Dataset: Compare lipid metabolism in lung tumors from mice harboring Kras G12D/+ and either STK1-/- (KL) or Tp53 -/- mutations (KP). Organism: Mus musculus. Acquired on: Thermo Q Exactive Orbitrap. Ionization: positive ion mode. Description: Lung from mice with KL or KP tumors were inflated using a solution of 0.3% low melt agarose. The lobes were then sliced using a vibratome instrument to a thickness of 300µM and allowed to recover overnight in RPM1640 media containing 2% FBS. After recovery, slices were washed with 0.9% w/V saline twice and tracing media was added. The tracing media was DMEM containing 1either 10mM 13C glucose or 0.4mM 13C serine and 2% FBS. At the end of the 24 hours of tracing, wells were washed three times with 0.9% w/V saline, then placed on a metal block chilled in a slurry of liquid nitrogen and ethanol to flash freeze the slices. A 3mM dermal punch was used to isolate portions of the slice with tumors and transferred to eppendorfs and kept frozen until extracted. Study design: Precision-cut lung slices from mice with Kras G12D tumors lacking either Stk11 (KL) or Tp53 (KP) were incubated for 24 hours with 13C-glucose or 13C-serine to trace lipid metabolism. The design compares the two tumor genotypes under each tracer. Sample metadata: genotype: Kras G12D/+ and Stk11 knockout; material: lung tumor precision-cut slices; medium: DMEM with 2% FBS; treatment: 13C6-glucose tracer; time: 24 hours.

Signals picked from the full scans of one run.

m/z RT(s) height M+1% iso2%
813.787 1028 3.2e6 71 -
978.830 1028 3.0e6 - -
975.820 1028 2.8e6 48 -
816.797 1028 2.1e6 - -
956.857 1028 1.8e6 - -
823.820 1028 1.2e6 71 59
893.681 1028 1.2e6 - -
804.695 1028 7.8e5 38 -
688.603 1028 7.0e6 52 15
819.807 1028 2.4e6 60 76
552.498 1028 8.2e5 47 -
853.769 1029 9.3e5 - -
851.762 1029 8.6e5 - -
914.800 1029 7.8e5 - -
802.750 1029 4.8e6 - -
815.793 1029 3.2e6 - -
819.726 1029 2.4e6 41 -
812.783 1029 2.4e6 - -
979.834 1029 2.3e6 48 18
818.803 1029 1.9e6 - -
834.746 1029 1.0e6 - -
803.692 1030 1.8e6 - -
917.792 1030 8.6e5 - -
873.695 1030 5.2e6 65 -
974.816 1030 4.1e6 - -
875.711 1030 4.0e6 - -
894.695 1030 8.1e5 68 -
736.645 1030 7.8e5 - -
889.668 1031 1.3e6 68 -
526.482 1031 1.0e6 - -
884.732 1031 7.7e5 84 -
977.827 1031 4.7e6 - -
1024.832 1031 9.4e5 - -
800.743 1032 5.9e6 - -
892.818 1032 1.5e6 - -
913.796 1032 1.4e6 - -
878.772 1033 7.1e6 - -
876.703 1033 6.7e6 72 -
885.795 1033 4.7e6 - -
818.723 1033 4.2e6 - -
887.802 1033 3.3e6 75 -
893.822 1033 2.2e6 - -
892.677 1033 1.7e6 - -
929.759 1033 1.1e6 - -
891.684 1033 1.1e6 - -
598.577 1033 7.8e5 56 -
886.737 1033 7.7e5 69 -
882.724 1033 7.6e5 54 -
1027.842 1033 7.4e5 - -
523.472 1033 8.2e5 - -
891.816 1034 2.3e6 - -
1000.827 1034 7.4e5 - -
901.758 1034 7.2e5 63 -
884.792 1035 3.9e6 - -
894.825 1035 1.4e6 - -
918.694 1035 1.0e6 - -
788.894 1035 6.9e5 61 -
1014.941 1035 6.8e5 63 -
878.720 1035 3.6e6 65 -
889.810 1035 3.0e6 60 -
746.665 1035 9.6e5 - -
951.790 1036 1.8e6 - -
895.829 1036 1.3e6 66 -
965.699 1036 2.6e6 78 -
978.793 1036 1.5e6 - -
998.818 1036 1.1e6 101 -
987.796 1036 8.5e5 - -
1002.831 1036 8.5e5 - -
1036.926 1036 7.6e5 - -
886.799 1037 2.3e6 - -
626.513 1037 1.0e6 52 -
955.743 1037 9.8e5 - -
837.755 1037 8.7e5 - -
726.618 1038 6.9e5 - -
832.739 1039 4.8e6 - -
977.790 1039 2.2e6 - -
989.802 1039 2.0e6 55 -
986.793 1039 1.2e6 - -
901.776 1039 7.3e5 50 56
554.513 1039 6.8e5 - -
968.709 1040 4.4e6 59 22
833.742 1040 2.8e6 - -
1001.827 1041 1.3e6 - -
967.705 1041 1.1e6 - -
1030.879 1041 8.7e5 - -
906.754 1041 6.3e6 - -
908.761 1041 1.6e6 - -
866.832 1041 1.3e6 - -
886.849 1041 6.8e5 - -
909.764 1042 7.6e6 59 19
1426.391 1043 4.4e6 - -
722.666 1043 8.8e5 65 21
549.488 1044 8.1e5 39 -
1428.390 1045 2.4e6 - -
867.836 1045 7.6e5 33 -
884.842 1046 3.1e6 56 -
907.758 1046 4.1e6 - -
1427.391 1046 3.7e6 - -
799.679 1046 2.2e6 53 -
957.772 1046 1.6e6 42 -
960.782 1046 1.4e6 - -
1429.389 1046 1.4e6 - -
1004.864 1047 6.3e6 - -
1425.392 1047 4.2e6 - -
1424.391 1048 2.6e6 - -
1002.751 1048 1.7e6 56 30
1430.388 1048 7.7e5 - -
956.768 1049 2.5e6 - -
959.779 1049 2.5e6 - -
953.757 1049 1.5e6 - -
999.741 1049 1.1e6 60 -
765.670 1049 8.7e5 46 -
959.861 1049 7.1e5 - -
985.899 1049 7.8e5 - -
963.856 1050 9.3e5 - -
768.665 1050 7.6e5 - -
1005.867 1051 4.9e6 38 19
782.723 1051 8.3e5 - -
862.822 1052 3.5e6 65 -
912.838 1052 3.4e6 75 23
886.823 1052 1.4e6 - -
935.804 1052 1.3e6 58 -
933.861 1052 1.3e6 - -
954.762 1052 1.0e6 - -
958.858 1052 9.0e5 - -
899.788 1052 7.5e5 - -
563.540 1052 9.4e5 46 -
1012.926 1052 9.4e5 78 -
962.853 1053 1.2e6 - -
936.837 1054 3.3e6 71 -
876.793 1055 1.4e6 - -
864.829 1055 8.4e5 - -
785.733 1055 6.9e5 - -
894.697 1055 6.9e5 - -
856.775 1056 2.7e6 - -
984.895 1056 1.1e6 - -
936.781 1056 9.2e5 - -
938.845 1056 8.7e5 - -
900.801 1057 6.5e6 - -
933.800 1057 1.5e6 52 -
935.746 1057 1.1e6 60 27
800.712 1057 1.5e6 65 20
858.755 1057 1.4e6 - -
668.634 1058 1.6e6 - -
887.827 1058 1.1e6 42 -
885.764 1058 5.9e6 56 23
932.769 1058 2.3e6 - -
857.780 1058 1.9e6 - -
861.765 1058 1.3e6 60 -
935.780 1058 1.2e6 - -
831.776 1058 8.0e5 73 -
882.754 1059 5.9e6 63 23
944.710 1059 4.2e6 59 -
825.755 1059 2.5e6 43 27
932.797 1059 2.4e6 - -
954.827 1059 1.0e6 72 -
927.792 1059 8.9e5 - -
821.743 1059 6.3e6 39 -
901.804 1059 4.8e6 32 101
941.699 1059 2.7e6 - -
974.793 1059 2.0e6 55 18
962.792 1059 1.8e6 - -
851.762 1059 1.1e6 - -
669.637 1059 9.8e5 - -
943.706 1059 8.0e5 - -
967.808 1059 8.0e5 - -
829.769 1059 7.3e5 - -
859.757 1059 6.9e5 - -
951.785 1060 9.2e5 - -
953.790 1061 2.0e6 57 -
774.712 1061 8.2e5 - -
946.715 1061 8.1e5 - -
853.770 1061 9.3e5 70 -
907.796 1061 8.3e5 - -
906.793 1061 7.2e5 - -
852.704 1062 3.1e6 - -
849.694 1062 2.1e6 66 -
942.702 1062 2.0e6 - -
965.802 1062 1.9e6 - -
976.735 1062 1.7e6 65 25
855.776 1062 1.2e6 - -
963.795 1062 1.2e6 - -
852.765 1062 9.5e5 - -
858.783 1062 8.6e5 - -
1202.335 1062 8.3e5 115 -
833.782 1062 7.8e5 - -
973.725 1062 1.7e6 - -
673.589 1062 1.0e6 - -
974.729 1064 1.2e6 - -
825.694 1064 9.0e5 50 -
853.708 1064 1.7e6 34 -
966.806 1064 1.2e6 - -
828.705 1064 8.7e5 64 -
989.699 1064 7.2e5 - -
868.679 1065 8.2e5 57 26
782.570 1072 1.3e6 - -
815.702 1072 1.1e6 52 12
732.555 1075 5.9e6 44 -
706.539 1075 3.8e6 40 9
760.586 1075 2.8e6 44 10
758.571 1075 2.4e6 44 -
703.576 1075 1.7e6 43 -
813.686 1075 1.6e6 54 -
811.670 1075 8.5e5 46 -
730.540 1075 7.9e5 41 -
840.577 1078 9.1e5 - -
762.530 1079 9.1e5 40 -
812.545 1080 4.9e6 49 15
836.545 1080 3.4e6 48 -
788.545 1080 1.8e6 45 -
834.527 1080 1.0e6 - -
790.560 1080 3.5e6 44 12
784.514 1081 9.3e5 45 -
